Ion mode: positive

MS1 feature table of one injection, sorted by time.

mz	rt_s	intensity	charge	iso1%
304.185	143	4.3e3	-	-
534.290	143	2.5e4	3	85
480.777	143	1.9e4	2	62
400.971	143	1.6e4	2	38
491.768	143	5.2e3	-	-
873.510	144	1.4e4	1	40
304.493	144	1.1e4	3	41
509.607	144	9.7e3	3	81
502.758	144	5.4e3	2	55
364.616	144	4.4e3	-	-
169.045	144	4.4e3	-	-
690.270	144	4.4e3	-	-
448.250	144	1.8e4	2	60
459.242	144	1.6e4	-	-
456.234	144	1.4e4	-	-
310.199	144	1.2e4	3	49
464.795	144	7.5e3	2	42
467.226	144	4.8e3	2	53
277.117	144	1.2e4	-	-
451.264	144	4.7e3	-	-
458.739	144	4.3e3	-	-
261.143	145	1.8e4	-	-
450.850	145	1.3e4	-	-
451.049	145	9.8e3	-	-
563.309	145	9.4e3	2	35
236.070	145	4.7e3	-	-
218.974	145	4.3e3	-	-
450.647	145	1.2e4	-	-
329.695	145	8.0e3	-	-
563.055	145	7.0e3	2	105
596.319	145	4.8e3	2	79
390.187	145	1.7e4	1	17
437.570	145	1.2e4	3	67
362.190	145	9.0e3	-	-
655.842	145	6.5e3	2	91
442.747	145	6.1e3	-	-
471.784	145	5.3e3	-	-
442.559	145	4.9e3	3	67
384.771	145	4.8e3	-	-
231.169	146	1.8e4	-	-
718.304	146	1.2e4	-	-
547.621	146	1.2e4	3	98
378.632	146	1.1e4	-	-
293.699	146	8.8e3	2	34
352.149	146	8.7e3	-	-
457.224	146	7.9e3	2	51
416.283	146	6.2e3	-	-
536.501	146	4.3e3	2	77
486.791	146	1.1e4	2	55
475.918	146	4.8e3	-	-
324.861	146	4.4e3	-	-
283.175	146	2.1e4	1	29
505.275	146	9.7e3	3	79
239.966	146	6.7e3	-	-
667.080	146	5.2e3	-	-
534.065	146	5.1e3	-	-
321.132	146	4.7e3	-	-
686.316	147	2.1e4	1	29
362.635	147	1.2e4	2	33
527.781	147	4.7e3	-	-
155.154	147	2.9e4	1	11
373.215	147	7.4e3	-	-
743.907	147	7.0e3	2	71
508.928	147	6.7e3	3	88
272.936	147	6.7e3	-	-
298.040	147	5.2e3	-	-
447.679	147	4.8e3	-	-
360.961	147	4.3e3	-	-
316.211	147	2.8e4	-	-
324.136	147	1.1e4	-	-
368.128	147	1.1e4	-	-
139.017	147	9.5e3	-	-
403.886	147	7.6e3	3	77
605.323	147	4.7e3	2	59
112.978	148	1.4e4	-	-
382.159	148	7.7e3	-	-
177.951	148	5.5e3	-	-
328.703	148	5.1e3	2	40
437.730	148	9.1e3	2	42
506.269	148	8.7e3	2	67
506.519	148	8.2e3	2	31
295.165	148	7.3e3	-	-
177.955	148	5.2e3	-	-
463.559	148	4.7e3	-	-
236.999	148	4.5e3	-	-
255.945	149	1.2e4	-	-
430.885	149	1.1e4	3	74
547.947	149	1.0e4	3	109
461.248	149	7.5e3	3	71
491.756	149	6.8e3	2	53
589.780	149	5.8e3	2	66
470.720	149	5.3e3	2	67
469.775	149	5.2e3	2	69
118.123	149	5.1e3	-	-
608.752	149	4.8e3	2	72
279.092	149	8.3e3	-	-
458.585	149	7.3e3	3	88
301.120	149	6.7e3	-	-
415.760	149	5.5e3	-	-
333.878	149	3.1e4	3	51
